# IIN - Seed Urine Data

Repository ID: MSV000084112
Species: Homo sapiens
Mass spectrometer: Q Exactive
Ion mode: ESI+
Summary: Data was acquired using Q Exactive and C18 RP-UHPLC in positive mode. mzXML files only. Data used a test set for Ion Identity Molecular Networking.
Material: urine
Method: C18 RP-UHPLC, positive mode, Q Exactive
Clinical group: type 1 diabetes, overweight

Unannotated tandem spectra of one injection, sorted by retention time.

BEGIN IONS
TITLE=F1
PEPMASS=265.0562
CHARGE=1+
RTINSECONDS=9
163.002 100
144.992 32
84.960 17
205.024 12
181.013 12
130.050 9
135.007 8
177.967 6
116.997 6
61.040 6
98.986 6
101.986 5
102.970 4
195.977 3
210.004 3
151.075 3
177.030 3
186.019 2
END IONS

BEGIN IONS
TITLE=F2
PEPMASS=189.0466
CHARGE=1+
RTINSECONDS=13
147.025 100
119.030 36
165.035 21
161.052 21
137.040 18
179.062 9
129.014 9
118.046 7
148.026 6
101.019 5
136.056 2
END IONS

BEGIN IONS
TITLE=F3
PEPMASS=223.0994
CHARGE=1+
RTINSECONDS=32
123.080 100
81.070 63
141.091 56
95.085 53
120.081 30
205.089 23
69.070 9
115.075 8
114.091 8
97.065 6
223.100 6
99.080 4
91.021 4
79.054 4
90.055 3
65.006 3
114.066 3
124.084 3
67.054 3
99.044 3
85.028 3
105.070 2
95.049 2
159.101 2
END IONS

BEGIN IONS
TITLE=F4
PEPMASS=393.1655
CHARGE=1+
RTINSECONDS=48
188.070 100
205.097 25
146.060 19
189.073 6
159.092 3
144.081 3
END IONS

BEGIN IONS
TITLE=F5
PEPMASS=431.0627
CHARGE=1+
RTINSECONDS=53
156.995 100
261.005 82
175.005 34
431.063 28
211.058 18
369.063 17
217.016 16
413.053 10
242.995 9
303.015 9
245.033 8
371.042 8
200.985 7
188.071 6
199.005 6
127.039 6
218.995 5
216.007 5
262.007 4
278.008 4
243.085 3
353.032 3
114.066 3
368.056 3
182.974 3
157.997 3
205.097 3
302.006 3
81.070 2
END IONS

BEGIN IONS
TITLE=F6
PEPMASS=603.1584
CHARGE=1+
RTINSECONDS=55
245.033 100
415.090 96
263.043 26
227.022 14
159.033 8
416.093 7
141.022 4
301.139 4
355.069 4
397.080 4
172.096 3
189.073 3
323.120 3
223.100 2
302.138 2
END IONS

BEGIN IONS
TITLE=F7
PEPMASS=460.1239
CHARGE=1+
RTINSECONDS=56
211.058 100
112.050 45
272.056 28
188.071 14
245.032 5
205.098 4
212.061 4
146.060 4
114.066 3
END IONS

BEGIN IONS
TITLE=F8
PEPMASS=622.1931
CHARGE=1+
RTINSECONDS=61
188.070 100
205.097 47
146.060 12
406.358 2
241.266 2
189.074 2
END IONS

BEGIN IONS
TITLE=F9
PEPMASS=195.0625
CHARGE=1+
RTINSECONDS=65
121.028 100
134.060 32
120.044 21
195.062 11
70.065 11
135.044 5
177.103 5
153.054 4
135.064 4
105.033 3
149.071 3
133.076 3
89.060 3
58.066 3
69.034 2
98.060 2
105.070 2
166.085 2
178.123 2
139.123 2
136.076 2
135.055 2
END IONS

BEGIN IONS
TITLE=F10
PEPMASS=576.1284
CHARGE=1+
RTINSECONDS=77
254.033 100
210.043 97
397.070 74
236.023 57
192.033 30
327.101 29
415.081 29
228.054 20
353.080 7
398.073 6
272.043 6
345.111 6
255.037 4
211.047 3
371.090 3
237.026 3
328.104 3
358.059 3
218.011 3
416.084 3
56.965 2
174.021 2
END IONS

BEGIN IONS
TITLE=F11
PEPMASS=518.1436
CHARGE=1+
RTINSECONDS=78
339.086 100
295.096 98
357.097 33
313.106 31
112.050 30
210.043 16
254.033 11
277.086 10
228.055 6
236.023 6
397.070 6
340.087 6
278.069 3
296.104 3
105.033 3
250.074 3
160.028 3
190.049 2
END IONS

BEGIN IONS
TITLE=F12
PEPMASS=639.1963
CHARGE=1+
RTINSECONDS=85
255.101 100
460.138 42
237.091 35
273.111 23
214.075 13
416.149 12
116.002 11
160.028 10
188.059 9
134.012 9
299.091 7
238.075 5
142.017 5
196.064 5
461.140 5
256.105 4
170.048 4
97.991 4
256.084 4
END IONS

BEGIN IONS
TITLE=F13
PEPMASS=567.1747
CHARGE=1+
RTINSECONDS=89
259.075 100
277.085 70
344.128 17
303.070 13
206.049 12
160.028 11
192.033 10
142.017 7
116.002 7
134.012 6
260.055 6
567.179 5
130.049 5
479.195 5
210.044 5
326.036 5
260.084 4
224.059 4
395.129 4
321.076 3
435.121 3
227.070 3
178.038 3
97.991 3
218.049 3
345.111 3
188.038 2
304.126 2
END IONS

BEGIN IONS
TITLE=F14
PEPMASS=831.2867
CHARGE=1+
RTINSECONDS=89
259.075 100
277.085 73
567.176 20
344.128 18
206.049 11
160.028 10
192.033 7
142.017 6
479.197 5
260.082 5
116.002 4
260.058 4
523.182 4
395.127 4
227.070 4
224.059 3
134.012 3
278.088 3
218.049 3
210.044 3
568.180 2
345.113 2
END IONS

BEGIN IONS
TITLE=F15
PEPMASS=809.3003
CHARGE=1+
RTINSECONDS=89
259.075 100
277.085 67
255.101 50
545.189 25
344.128 19
237.090 19
322.143 17
273.112 14
160.028 12
227.069 11
130.050 9
192.033 9
567.173 8
457.213 8
116.002 8
206.049 7
142.017 6
134.012 6
323.128 6
188.059 5
373.144 3
260.080 3
305.117 3
278.091 3
170.049 3
546.194 3
214.074 3
501.203 3
210.044 3
260.056 2
340.157 2
568.179 2
END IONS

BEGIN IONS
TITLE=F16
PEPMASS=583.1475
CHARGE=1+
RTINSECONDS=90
234.021 100
293.057 71
275.046 60
307.037 45
274.039 35
319.037 25
232.042 18
273.031 16
208.005 14
157.990 12
361.084 11
175.016 8
130.050 6
411.099 6
294.059 4
243.042 4
360.100 4
276.031 4
165.000 4
230.026 4
393.089 4
200.996 4
155.975 4
235.024 2
308.040 2
END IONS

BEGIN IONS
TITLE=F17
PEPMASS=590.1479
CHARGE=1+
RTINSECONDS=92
326.037 100
308.026 38
261.032 12
130.050 10
233.036 8
326.071 8
327.040 6
301.066 6
144.081 5
265.118 4
260.020 3
185.026 2
232.028 2
325.136 2
279.024 2
219.014 2
END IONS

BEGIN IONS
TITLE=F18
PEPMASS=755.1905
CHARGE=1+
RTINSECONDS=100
259.075 100
277.085 72
344.129 15
321.075 13
567.177 12
206.049 10
160.028 9
192.033 6
260.055 6
491.080 6
116.002 5
479.197 5
339.087 4
142.017 4
134.012 4
523.187 4
260.079 3
345.113 3
188.038 3
278.090 3
395.127 3
218.049 3
97.991 3
224.060 3
377.118 2
227.072 2
203.034 2
END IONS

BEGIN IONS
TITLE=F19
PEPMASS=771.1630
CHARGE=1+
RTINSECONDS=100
234.021 100
293.058 89
275.046 72
307.036 67
274.039 43
319.037 33
232.042 24
130.050 22
157.990 15
361.084 9
273.031 9
208.005 9
175.016 6
478.144 6
294.059 6
360.101 6
308.040 5
393.087 4
582.695 4
736.557 4
411.103 4
101.981 3
60.044 3
END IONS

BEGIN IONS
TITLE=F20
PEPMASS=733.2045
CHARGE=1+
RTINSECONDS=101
259.075 100
255.101 88
277.085 73
545.192 31
237.091 30
160.028 17
322.143 17
344.127 16
116.002 14
227.070 13
273.111 13
206.049 12
299.091 12
134.012 11
457.213 11
142.017 9
501.202 8
321.076 8
192.033 7
97.991 7
323.127 6
170.049 6
260.058 6
373.143 5
210.044 5
260.079 5
305.116 5
256.085 5
339.086 4
491.079 4
214.074 4
440.187 4
469.095 4
188.060 2
178.039 2
355.132 2
END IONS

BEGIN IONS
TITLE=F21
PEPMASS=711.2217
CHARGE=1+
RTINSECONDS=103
255.101 100
237.091 38
322.143 29
273.112 22
523.207 22
227.070 11
299.091 11
160.028 10
323.125 10
116.002 9
134.012 9
188.059 8
97.991 7
435.227 6
142.017 6
214.075 5
305.116 5
256.082 5
479.218 5
340.153 5
170.049 5
238.075 4
351.159 4
418.201 3
469.096 3
196.064 3
256.106 3
317.102 3
524.208 2
END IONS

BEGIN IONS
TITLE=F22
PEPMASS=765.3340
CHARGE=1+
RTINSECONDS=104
255.101 100
322.143 37
237.091 35
523.207 29
273.112 19
323.125 12
227.070 11
188.059 10
160.028 10
116.002 9
435.229 7
170.049 7
305.117 7
134.012 7
479.221 6
351.160 6
142.017 5
340.153 5
97.991 5
214.075 5
524.211 4
256.084 3
238.074 3
418.203 3
256.106 3
196.064 3
END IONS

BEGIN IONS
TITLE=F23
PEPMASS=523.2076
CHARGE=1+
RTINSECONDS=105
255.101 100
322.143 40
237.091 38
273.111 22
227.070 15
160.028 15
134.012 13
116.002 13
188.059 12
323.125 12
142.017 11
523.208 10
97.991 8
170.049 7
305.117 7
214.075 7
281.088 7
340.154 6
130.050 6
196.064 5
479.216 5
256.082 5
351.160 5
435.227 4
238.074 4
256.105 4
299.090 3
418.203 3
209.060 3
290.086 3
265.114 3
END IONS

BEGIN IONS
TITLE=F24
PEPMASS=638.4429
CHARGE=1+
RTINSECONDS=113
175.079 100
192.105 59
211.003 48
131.047 22
69.070 9
228.029 7
264.034 5
144.175 4
83.080 4
67.061 4
END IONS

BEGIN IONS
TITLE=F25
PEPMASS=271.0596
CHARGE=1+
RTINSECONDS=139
229.038 100
207.099 83
203.059 60
185.048 50
247.049 36
182.096 18
211.108 16
211.028 15
208.106 7
147.048 7
56.965 6
149.094 6
235.132 6
167.038 6
217.123 5
81.070 5
109.065 5
230.041 5
221.070 4
105.070 4
193.122 4
61.040 4
114.066 4
85.029 4
147.117 4
93.070 3
133.101 3
124.112 3
167.072 3
131.085 3
175.112 3
121.101 3
189.127 3
163.075 3
97.065 3
95.085 3
END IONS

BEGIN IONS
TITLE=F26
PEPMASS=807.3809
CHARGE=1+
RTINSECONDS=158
269.117 100
251.106 39
551.239 38
336.159 33
287.128 20
227.070 11
337.140 11
507.251 10
463.257 9
160.028 8
202.075 7
354.170 7
184.064 6
136.076 6
319.133 6
228.091 6
142.018 4
97.991 4
116.002 4
270.098 3
270.123 2
552.242 2
446.235 2
END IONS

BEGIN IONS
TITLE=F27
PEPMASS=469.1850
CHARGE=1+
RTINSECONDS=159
269.117 100
251.106 61
469.185 33
116.002 23
287.127 20
228.091 19
134.012 16
97.991 14
231.054 13
425.197 12
293.135 12
313.106 12
270.098 12
210.080 10
252.090 8
149.071 5
120.081 4
72.081 4
331.117 4
70.065 3
86.096 3
249.065 2
152.023 2
84.081 2
END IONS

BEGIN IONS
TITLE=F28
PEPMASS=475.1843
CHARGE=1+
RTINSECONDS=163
275.080 100
215.059 77
257.069 37
233.069 33
475.184 16
213.080 9
415.164 8
231.090 6
197.048 5
276.083 4
293.090 4
216.062 3
298.095 2
END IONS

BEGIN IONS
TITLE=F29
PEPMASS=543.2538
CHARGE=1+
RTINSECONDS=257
151.075 100
289.179 60
191.106 33
61.040 32
175.075 13
163.075 12
271.169 12
307.190 10
290.182 4
217.086 4
177.091 4
152.079 4
203.107 3
247.095 3
291.084 3
447.345 2
372.195 2
141.018 2
END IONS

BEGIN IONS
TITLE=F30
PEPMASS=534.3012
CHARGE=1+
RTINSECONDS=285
114.066 100
281.119 15
299.130 13
341.144 5
61.040 4
END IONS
